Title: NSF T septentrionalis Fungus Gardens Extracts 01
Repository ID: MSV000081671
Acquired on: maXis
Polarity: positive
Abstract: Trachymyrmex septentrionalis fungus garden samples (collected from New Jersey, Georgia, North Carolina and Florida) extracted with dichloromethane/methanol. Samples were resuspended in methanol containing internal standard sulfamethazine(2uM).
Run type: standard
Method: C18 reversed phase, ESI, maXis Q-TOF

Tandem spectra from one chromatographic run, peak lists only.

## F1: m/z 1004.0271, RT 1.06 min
# tall (> 30 %)
943.996
# medium (10–30 %)
944.991
# short (≤ 10 %)
183.020,452.921,532.191,628.561,662.865,664.698,671.627,690.833,697.973,706.698,748.830,771.141,781.529,790.942,792.677,800.095,820.797,825.833,882.982,901.968,922.028,928.806,946.055

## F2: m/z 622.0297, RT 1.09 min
# tall (> 30 %)
622.030
# medium (10–30 %)
540.005
# short (≤ 10 %)
228.957,289.947,299.956,322.093,328.999,351.963,354.895,373.916,373.988,377.866,393.008,396.899,396.940,402.899,414.846,415.979,427.958,433.941,442.764,443.957,455.992,464.864,477.987,480.900,485.581,486.072,527.748,541.026,558.035,560.026,568.956

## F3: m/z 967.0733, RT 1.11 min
# tall (> 30 %)
922.015
# medium (10–30 %)
428.890,519.508,549.045,553.587,566.993,673.255,686.986,714.589,719.646,720.567,736.943,784.754,902.198,923.019
# short (≤ 10 %)
474.959,613.797,724.630,808.066,811.401,864.862,963.992

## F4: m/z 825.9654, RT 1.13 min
# tall (> 30 %)
825.962
# medium (10–30 %)
266.006,461.051,566.881,572.823,607.971,640.745,673.959,822.011
# short (≤ 10 %)
336.091,450.789,465.877,466.794,479.043,524.789,548.033,555.881,560.968,582.794,585.884,603.115,604.791,648.998,693.938,693.991,710.729,747.994,805.662

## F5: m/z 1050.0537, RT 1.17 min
# tall (> 30 %)
922.012
# medium (10–30 %)
480.990,740.640,864.154,923.047,1035.959
# short (≤ 10 %)
397.928,405.956,525.002,546.181,573.876,634.807,641.042,705.925,718.826,758.961,760.781,802.726,828.833,846.731,854.612,883.861,893.370,902.996,922.130,924.869,925.008,995.928,1005.971,1024.961,1029.913,1048.006

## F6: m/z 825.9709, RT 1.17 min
# tall (> 30 %)
825.963
# medium (10–30 %)
557.225,822.010
# short (≤ 10 %)
232.063,242.952,247.059,253.140,433.108,442.734,452.882,464.837,473.963,480.759,505.056,517.495,533.948,539.911,548.688,569.659,576.857,583.072,599.152,599.950,608.029,612.934,616.861,627.784,644.813,671.121,684.995,689.969,709.256,712.722,714.111,823.040,824.022

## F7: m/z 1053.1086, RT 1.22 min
# tall (> 30 %)
922.004
# medium (10–30 %)
632.903,668.959,713.873,765.736,881.971,923.002,1049.996
# short (≤ 10 %)
236.029,465.905,545.861,590.763,628.701,665.974,703.902,715.757,720.718,769.669,773.250,775.304,784.840,788.497,788.653,809.207,917.010,921.122,921.823,922.943,924.022,977.950,982.830,995.969,997.902,1011.912,1021.950,1028.979

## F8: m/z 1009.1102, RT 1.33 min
# tall (> 30 %)
922.008,1005.974
# medium (10–30 %)
373.058,923.002,945.019,1006.958
# short (≤ 10 %)
223.078,307.220,416.770,552.826,561.007,570.717,646.828,662.858,677.802,683.178,728.947,762.823,768.891,768.960,781.802,790.181,794.912,830.662,833.774,846.863,847.793,848.818,856.896,893.955,922.114,924.909,1004.067

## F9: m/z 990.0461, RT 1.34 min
# tall (> 30 %)
922.009
# medium (10–30 %)
276.029,922.164,923.036
# short (≤ 10 %)
374.889,572.783,600.955,624.874,625.004,628.635,645.943,692.589,707.979,712.568,728.813,735.852,778.148,794.920,810.215,812.451,813.363,820.838,824.837,834.474,835.252,870.938,924.028,925.021,956.002,959.954,964.345

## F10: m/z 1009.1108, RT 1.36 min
# tall (> 30 %)
922.006,923.016,1005.983
# medium (10–30 %)
184.967,491.665,514.828,597.936,602.640,615.374,628.882,743.524,783.108,786.093,828.295,878.885,944.987,1003.967,1006.967,1007.068
# short (≤ 10 %)
582.801,639.416,659.121,686.588,698.974,709.921,728.841,738.156,740.494,762.632,814.622,823.942,838.940,854.961,873.600,945.049,1005.881

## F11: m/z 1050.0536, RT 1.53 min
# tall (> 30 %)
922.008,923.012
# medium (10–30 %)
286.243,436.371,715.750,744.762,747.981,775.997,814.960,924.018,984.267,1015.952,1029.913,1048.001
# short (≤ 10 %)
374.433,441.915,485.150,589.994,590.743,651.010,669.036,795.689,825.679,856.139,881.958,882.771,885.005,906.771,909.002,924.086,927.545,973.529,997.914,1013.936,1032.873,1048.088

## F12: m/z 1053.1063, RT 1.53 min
# tall (> 30 %)
922.008
# medium (10–30 %)
239.105,550.902,746.906,807.221,888.929,921.924,923.006
# short (≤ 10 %)
539.177,557.917,608.924,624.039,651.879,680.956,684.955,749.926,772.728,790.019,812.664,865.758,882.349,911.050,921.878,922.877,923.585,924.086,925.047,959.944,1002.823,1037.987,1050.169,1050.978

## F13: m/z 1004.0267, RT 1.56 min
# tall (> 30 %)
922.010,943.991,944.994
# medium (10–30 %)
281.137,511.526,615.792,742.849,744.818,923.003
# short (≤ 10 %)
401.957,474.762,511.932,588.967,612.891,747.003,796.787,814.931,816.754,875.898,883.622,921.897,944.488,946.033,979.956

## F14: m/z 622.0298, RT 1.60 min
# tall (> 30 %)
622.030
# medium (10–30 %)
390.916,540.007
# short (≤ 10 %)
215.060,302.973,305.073,305.966,308.963,324.081,329.953,350.923,360.034,392.120,393.968,398.828,411.841,414.112,414.969,415.972,456.003,463.982,475.129,478.000,485.062,558.018,563.080,618.930

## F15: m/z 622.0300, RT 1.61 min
# tall (> 30 %)
622.024
# medium (10–30 %)
540.007,558.013
# short (≤ 10 %)
272.064,309.179,312.998,331.953,335.999,338.000,339.233,340.805,343.855,352.038,362.201,369.009,369.053,373.938,373.982,374.022,394.995,402.908,414.045,420.997,440.122,442.960,443.045,471.186,477.995,492.864,499.135,512.992,543.019

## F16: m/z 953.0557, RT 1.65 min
# tall (> 30 %)
922.009
# medium (10–30 %)
480.469,923.009
# short (≤ 10 %)
268.997,321.133,339.938,349.990,409.898,424.486,498.496,592.708,624.632,633.418,644.109,674.035,689.040,691.087,701.605,703.665,726.739,752.464,778.724,807.990,812.125,817.000,828.079,883.958,901.962,902.007,922.172,924.003,926.514,938.479

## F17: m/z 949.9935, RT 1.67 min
# tall (> 30 %)
922.016
# medium (10–30 %)
922.088,922.996,940.969,945.991
# short (≤ 10 %)
311.180,345.888,357.206,462.976,480.470,507.477,528.039,529.786,594.670,615.866,631.351,661.198,663.819,671.246,678.838,703.542,708.915,714.981,721.130,721.855,730.629,753.779,754.659,762.924,809.008,919.533,923.049,924.000,941.490,944.974,947.125

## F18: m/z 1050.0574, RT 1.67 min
# tall (> 30 %)
922.002
# medium (10–30 %)
648.740,923.006
# short (≤ 10 %)
211.099,254.149,558.906,558.962,582.989,601.209,651.903,654.819,656.857,689.972,703.708,726.649,754.869,779.631,797.705,801.614,842.992,879.623,881.989,891.204,917.060,923.985,924.751,925.265,926.993,927.659,941.974,944.998,945.998,977.964,1011.960,1013.887,1048.008

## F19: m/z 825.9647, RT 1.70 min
# tall (> 30 %)
825.972
# medium (10–30 %)
209.120,482.991,693.954
# short (≤ 10 %)
217.068,279.194,315.023,399.853,443.010,446.763,481.754,500.939,509.771,515.184,523.184,540.883,541.974,553.713,579.876,603.864,618.248,658.857,660.846,676.887,680.881,693.991,696.878,698.975,747.084,791.962,801.873,822.020

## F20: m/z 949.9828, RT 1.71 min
# tall (> 30 %)
922.013
# medium (10–30 %)
759.748,923.012
# short (≤ 10 %)
283.158,395.487,489.988,498.494,516.260,626.840,627.917,635.814,677.133,678.006,689.455,752.688,753.109,762.703,765.932,769.987,775.805,807.024,890.972,923.072,924.528

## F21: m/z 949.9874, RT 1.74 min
# tall (> 30 %)
922.002
# medium (10–30 %)
335.264,785.915,923.001,941.482,945.990,947.001
# short (≤ 10 %)
377.089,484.753,568.930,581.690,604.688,626.849,651.888,682.536,692.711,751.889,774.737,781.954,784.721,792.269,815.856,838.558,922.680,940.960

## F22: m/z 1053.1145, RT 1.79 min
# tall (> 30 %)
922.016
# medium (10–30 %)
685.407,794.790,858.384,923.012,924.006,944.011,995.938
# short (≤ 10 %)
191.077,329.199,549.011,553.855,558.887,562.991,677.968,680.616,708.132,756.805,791.006,795.126,796.130,801.239,823.974,825.093,842.000,868.852,885.936,899.188,900.961,916.568,922.137,923.483,936.230,959.944,977.951,1015.953

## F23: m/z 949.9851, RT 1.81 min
# tall (> 30 %)
922.003
# medium (10–30 %)
312.958,373.875,507.499
# short (≤ 10 %)
278.942,424.476,442.982,498.890,516.683,518.065,560.737,563.996,566.825,581.859,587.922,611.177,613.162,650.884,660.717,668.906,680.944,696.072,735.346,736.853,766.442,766.916,790.892,793.327,799.174,803.837,882.010,902.013,915.278,922.196,923.004,945.003

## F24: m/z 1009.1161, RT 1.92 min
# tall (> 30 %)
922.000,1005.959
# medium (10–30 %)
440.663,486.830,592.203,699.896,703.816,704.015,708.689,725.623,727.855,740.654,828.959,868.468,923.027,945.001,1006.977
# short (≤ 10 %)
522.979,666.847,689.862,701.010,717.918,720.927,747.695,777.717,789.984,835.745,909.178,911.280,927.751

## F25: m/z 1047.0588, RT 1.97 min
# tall (> 30 %)
922.005
# medium (10–30 %)
924.040
# short (≤ 10 %)
341.172,413.260,416.975,529.845,609.939,666.799,689.012,794.903,797.708,812.717,835.947,853.670,860.696,876.849,911.965,923.013,925.000,944.005,948.841,951.157,973.731

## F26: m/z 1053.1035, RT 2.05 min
# tall (> 30 %)
922.018,923.008
# medium (10–30 %)
687.829,750.128,786.709,804.662,840.175,852.974,879.981,880.922,924.022,943.983,996.964,1040.020,1049.988,1050.342
# short (≤ 10 %)
530.928,654.854,664.754,716.706,762.806,905.817,919.532,922.161,933.235,1013.933,1050.985

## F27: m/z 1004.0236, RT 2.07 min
# tall (> 30 %)
922.016,943.992
# medium (10–30 %)
318.757,510.008,586.823,760.684,791.854,874.967,945.000
# short (≤ 10 %)
402.905,578.625,616.764,652.592,682.828,691.908,706.733,742.839,749.528,769.894,772.703,844.699,848.729,865.159,938.824,945.197,945.979,947.019,947.333,961.798

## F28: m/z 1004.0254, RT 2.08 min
# tall (> 30 %)
943.989
# medium (10–30 %)
922.021,944.978
# short (≤ 10 %)
244.117,266.948,364.986,498.696,530.068,545.023,585.990,592.517,606.835,648.790,651.106,719.666,789.412,812.872,814.699,888.747,923.025,943.519,943.779,947.356,996.033

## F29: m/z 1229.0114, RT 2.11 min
# tall (> 30 %)
307.263,1229.006
# medium (10–30 %)
197.975,306.131,787.697,849.990,899.626,942.171,943.964,993.929,1096.982
# short (≤ 10 %)
301.078,624.537,734.711,770.638,823.207,944.029,947.877,950.985,974.697,987.046,1011.907,1051.943

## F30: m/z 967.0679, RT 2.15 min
# tall (> 30 %)
922.010
# medium (10–30 %)
454.484,506.862,588.687,599.961,617.706,628.859,661.795,665.332,676.905,690.759,735.040,735.819,792.301,810.124,841.716,904.009,923.023,946.445
# short (≤ 10 %)
429.926,456.809,588.611,657.759,696.677,766.181,781.882,847.235,923.471
